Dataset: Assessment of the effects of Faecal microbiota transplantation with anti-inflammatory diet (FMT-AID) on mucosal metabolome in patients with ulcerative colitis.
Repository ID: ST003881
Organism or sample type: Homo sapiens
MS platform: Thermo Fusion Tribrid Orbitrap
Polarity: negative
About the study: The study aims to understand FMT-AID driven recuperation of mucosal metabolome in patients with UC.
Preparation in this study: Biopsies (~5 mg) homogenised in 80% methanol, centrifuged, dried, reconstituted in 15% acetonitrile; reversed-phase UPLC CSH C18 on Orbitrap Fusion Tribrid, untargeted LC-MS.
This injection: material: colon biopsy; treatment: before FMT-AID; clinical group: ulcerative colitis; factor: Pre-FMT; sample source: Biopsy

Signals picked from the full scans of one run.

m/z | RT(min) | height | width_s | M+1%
283.228 | 10.55 | 3.3e4 | 9 | -
481.354 | 10.55 | 2.8e4 | 16 | -
598.506 | 10.55 | 1.4e4 | 28 | -
389.210 | 10.55 | 9.7e3 | 16 | -
764.524 | 10.58 | 7.1e4 | 57 | 49
323.171 | 10.58 | 6.9e4 | 9 | -
309.175 | 10.58 | 6.3e4 | 73 | -
653.345 | 10.58 | 4.7e4 | 7 | -
315.197 | 10.58 | 4.2e4 | 9 | -
358.145 | 10.58 | 4.1e4 | 7 | -
740.524 | 10.58 | 4.0e4 | 62 | 53
750.530 | 10.58 | 3.4e4 | 94 | -
267.144 | 10.58 | 3.3e4 | 133 | -
415.226 | 10.58 | 3.1e4 | 114 | -
666.060 | 10.58 | 1.6e4 | 146 | -
748.530 | 10.58 | 1.5e4 | 55 | -
311.109 | 10.58 | 1.4e4 | 57 | -
481.333 | 10.58 | 1.1e4 | 7 | -
596.293 | 10.58 | 9.8e3 | 14 | -
72.993 | 10.58 | 9.3e3 | 14 | -
774.529 | 10.58 | 8.2e3 | 16 | -
305.176 | 10.61 | 6.9e4 | 14 | 20
285.244 | 10.61 | 6.7e4 | 12 | -
353.201 | 10.61 | 3.5e4 | 80 | -
552.367 | 10.61 | 2.6e4 | 9 | -
586.316 | 10.61 | 2.0e4 | 9 | -
353.306 | 10.61 | 1.1e4 | 7 | -
339.132 | 10.61 | 8.1e3 | 20 | -
360.161 | 10.64 | 7.0e4 | 7 | -
416.338 | 10.64 | 4.2e4 | 11 | -
162.982 | 10.64 | 1.4e4 | 231 | -
84.990 | 10.64 | 1.3e4 | 258 | -
329.270 | 10.64 | 1.2e4 | 7 | -
185.118 | 10.64 | 1.1e4 | 78 | -
550.315 | 10.64 | 9.8e3 | 27 | -
130.947 | 10.64 | 9.7e3 | 16 | -
353.216 | 10.67 | 5.3e4 | 69 | -
606.303 | 10.67 | 2.6e4 | 7 | -
503.265 | 10.67 | 1.9e4 | 30 | -
566.347 | 10.67 | 1.6e4 | 34 | -
769.503 | 10.67 | 8.3e3 | 20 | -
149.024 | 10.67 | 7.7e3 | 16 | -
341.207 | 10.70 | 3.9e4 | 77 | -
564.240 | 10.70 | 3.1e4 | 12 | -
401.246 | 10.70 | 2.6e4 | 112 | -
492.182 | 10.70 | 2.5e4 | 12 | -
325.238 | 10.70 | 2.1e4 | 11 | -
325.199 | 10.70 | 1.8e4 | 50 | -
407.257 | 10.70 | 1.7e4 | 110 | -
359.190 | 10.70 | 1.5e4 | 100 | -
116.078 | 10.70 | 1.4e4 | 9 | -
493.293 | 10.70 | 1.3e4 | 119 | -
355.195 | 10.70 | 1.1e4 | 69 | -
321.211 | 10.70 | 1.1e4 | 108 | -
453.179 | 10.70 | 1.0e4 | 16 | -
906.617 | 10.70 | 9.4e3 | 27 | -
172.991 | 10.70 | 9.4e3 | 12 | -
369.301 | 10.70 | 8.4e3 | 11 | -
405.174 | 10.73 | 5.4e4 | 11 | -
421.227 | 10.73 | 5.0e4 | 69 | 22
442.167 | 10.73 | 4.9e4 | 16 | 27
464.337 | 10.73 | 3.8e4 | 9 | -
464.205 | 10.73 | 2.7e4 | 12 | -
327.164 | 10.73 | 2.6e4 | 126 | -
381.247 | 10.73 | 2.5e4 | 68 | -
333.184 | 10.73 | 2.4e4 | 7 | -
397.227 | 10.73 | 1.9e4 | 144 | -
339.174 | 10.73 | 1.5e4 | 68 | -
291.164 | 10.73 | 1.1e4 | 41 | -
672.498 | 10.73 | 8.8e3 | 53 | -
243.197 | 10.76 | 5.8e4 | 9 | -
568.266 | 10.76 | 3.6e4 | 37 | -
437.304 | 10.76 | 1.7e4 | 20 | -
594.396 | 10.76 | 1.5e4 | 7 | -
325.248 | 10.76 | 1.5e4 | 69 | -
544.451 | 10.76 | 1.5e4 | 18 | -
384.161 | 10.76 | 1.4e4 | 16 | -
377.201 | 10.76 | 1.4e4 | 9 | -
311.229 | 10.76 | 1.3e4 | 25 | -
321.220 | 10.76 | 1.1e4 | 91 | -
100.944 | 10.76 | 1.0e4 | 18 | -
102.938 | 10.76 | 9.5e3 | 11 | -
383.353 | 10.76 | 8.2e3 | 27 | -
173.538 | 10.79 | 5.9e4 | 14 | -
494.325 | 10.79 | 3.6e4 | 14 | -
474.286 | 10.79 | 3.5e4 | 107 | -
301.239 | 10.79 | 2.2e4 | 16 | -
311.180 | 10.79 | 2.1e4 | 41 | -
403.164 | 10.79 | 1.6e4 | 14 | -
464.209 | 10.79 | 1.6e4 | 12 | -
400.156 | 10.79 | 1.6e4 | 9 | -
284.223 | 10.79 | 1.6e4 | 7 | -
130.947 | 10.79 | 1.3e4 | 14 | -
115.923 | 10.79 | 1.2e4 | 34 | -
311.110 | 10.79 | 1.1e4 | 16 | -
378.277 | 10.79 | 7.9e3 | 11 | -
496.341 | 10.82 | 6.1e4 | 16 | 29
408.252 | 10.82 | 6.1e4 | 7 | -
299.031 | 10.82 | 4.8e4 | 21 | -
257.212 | 10.82 | 3.3e4 | 12 | -
367.231 | 10.82 | 3.0e4 | 80 | -
337.184 | 10.82 | 2.8e4 | 75 | -
545.277 | 10.82 | 1.4e4 | 12 | -
295.137 | 10.82 | 1.0e4 | 43 | -
309.102 | 10.82 | 1.0e4 | 12 | -
535.310 | 10.82 | 9.2e3 | 14 | -
347.259 | 10.85 | 8.6e4 | 9 | 23
299.223 | 10.85 | 4.9e4 | 16 | -
375.231 | 10.85 | 3.7e4 | 116 | -
612.331 | 10.85 | 3.3e4 | 11 | -
509.396 | 10.85 | 2.9e4 | 7 | -
532.341 | 10.85 | 1.8e4 | 12 | -
339.188 | 10.85 | 1.1e4 | 16 | -
88.040 | 10.85 | 9.7e3 | 91 | -
369.174 | 10.85 | 8.8e3 | 12 | -
529.281 | 10.88 | 8.5e4 | 9 | 31
458.268 | 10.88 | 6.7e4 | 11 | -
333.220 | 10.88 | 6.2e4 | 11 | -
554.302 | 10.88 | 6.1e4 | 7 | -
650.277 | 10.88 | 2.8e4 | 7 | -
433.272 | 10.88 | 1.9e4 | 110 | -
335.218 | 10.88 | 1.8e4 | 9 | -
351.187 | 10.88 | 1.5e4 | 9 | -
367.247 | 10.91 | 6.3e4 | 9 | -
489.286 | 10.91 | 4.4e4 | 18 | -
91.013 | 10.91 | 3.1e4 | 28 | -
335.236 | 10.91 | 2.7e4 | 7 | -
476.258 | 10.91 | 1.5e4 | 7 | -
138.056 | 10.91 | 9.4e3 | 43 | -
412.967 | 10.91 | 8.7e3 | 62 | -
544.266 | 10.94 | 5.1e4 | 11 | 31
727.419 | 10.94 | 2.4e4 | 9 | -
325.196 | 10.94 | 1.8e4 | 23 | -
175.078 | 10.94 | 1.1e4 | 71 | -
295.228 | 10.97 | 5.8e4 | 11 | -
554.383 | 10.97 | 3.1e4 | 14 | 30
403.262 | 10.97 | 1.6e4 | 108 | -
626.537 | 10.97 | 1.4e4 | 7 | -
771.519 | 10.97 | 1.2e4 | 78 | -
456.973 | 10.97 | 1.2e4 | 18 | -
769.503 | 10.97 | 1.1e4 | 30 | -
421.273 | 10.97 | 9.2e3 | 43 | -
227.129 | 10.97 | 8.9e3 | 55 | -
156.066 | 10.97 | 8.4e3 | 23 | -
739.512 | 10.97 | 8.0e3 | 11 | -
572.482 | 11.00 | 6.0e4 | 23 | 36
668.457 | 11.00 | 4.7e4 | 23 | 55
449.268 | 11.00 | 4.4e4 | 123 | -
599.501 | 11.00 | 2.9e4 | 25 | 31
365.270 | 11.00 | 1.4e4 | 16 | -
824.546 | 11.00 | 1.3e4 | 28 | -
481.257 | 11.00 | 1.2e4 | 112 | -
602.454 | 11.00 | 1.0e4 | 12 | -
694.636 | 11.00 | 1.0e4 | 27 | -
125.035 | 11.00 | 8.2e3 | 28 | -
596.293 | 11.00 | 6.8e3 | 9 | -
554.479 | 11.03 | 7.2e4 | 43 | 36
451.283 | 11.03 | 4.0e4 | 117 | -
614.347 | 11.03 | 3.3e4 | 11 | -
617.418 | 11.03 | 1.5e4 | 7 | -
775.598 | 11.03 | 1.4e4 | 64 | -
283.264 | 11.03 | 1.2e4 | 37 | -
377.247 | 11.03 | 1.2e4 | 92 | -
586.533 | 11.03 | 9.9e3 | 20 | -
762.508 | 11.03 | 9.7e3 | 25 | -
760.559 | 11.03 | 9.6e3 | 18 | -
250.145 | 11.03 | 9.3e3 | 30 | -
485.283 | 11.06 | 9.9e4 | 75 | 28
257.212 | 11.06 | 3.1e4 | 11 | -
626.277 | 11.09 | 5.8e4 | 14 | 33
612.261 | 11.09 | 4.0e4 | 9 | -
91.013 | 11.09 | 3.2e4 | 25 | -
557.321 | 11.09 | 2.7e4 | 9 | -
135.082 | 11.09 | 2.3e4 | 7 | -
584.357 | 11.09 | 1.8e4 | 7 | -
325.238 | 11.09 | 1.8e4 | 16 | -
820.518 | 11.09 | 1.7e4 | 7 | -
806.501 | 11.09 | 1.3e4 | 7 | -
135.084 | 11.09 | 1.2e4 | 7 | -
540.306 | 11.12 | 8.1e4 | 9 | -
590.346 | 11.12 | 6.8e4 | 9 | 30
540.299 | 11.12 | 3.5e4 | 7 | -
452.168 | 11.12 | 1.9e4 | 7 | -
540.369 | 11.12 | 1.7e4 | 7 | -
328.258 | 11.12 | 9.4e3 | 11 | -
271.228 | 11.15 | 7.7e4 | 9 | -
902.590 | 11.15 | 2.1e4 | 7 | -
313.275 | 11.15 | 1.9e4 | 7 | -
113.069 | 11.15 | 1.7e4 | 7 | -
973.628 | 11.15 | 1.7e4 | 9 | -
133.014 | 11.15 | 1.2e4 | 46 | -
72.993 | 11.15 | 8.0e3 | 14 | -
508.341 | 11.15 | 6.4e3 | 7 | -
513.322 | 11.18 | 6.6e4 | 9 | 35
452.300 | 11.18 | 4.6e4 | 7 | -
552.204 | 11.18 | 4.6e4 | 9 | -
368.281 | 11.18 | 4.5e4 | 7 | -
435.288 | 11.18 | 2.3e4 | 103 | -
540.200 | 11.18 | 1.9e4 | 9 | -
426.172 | 11.18 | 7.1e3 | 9 | -
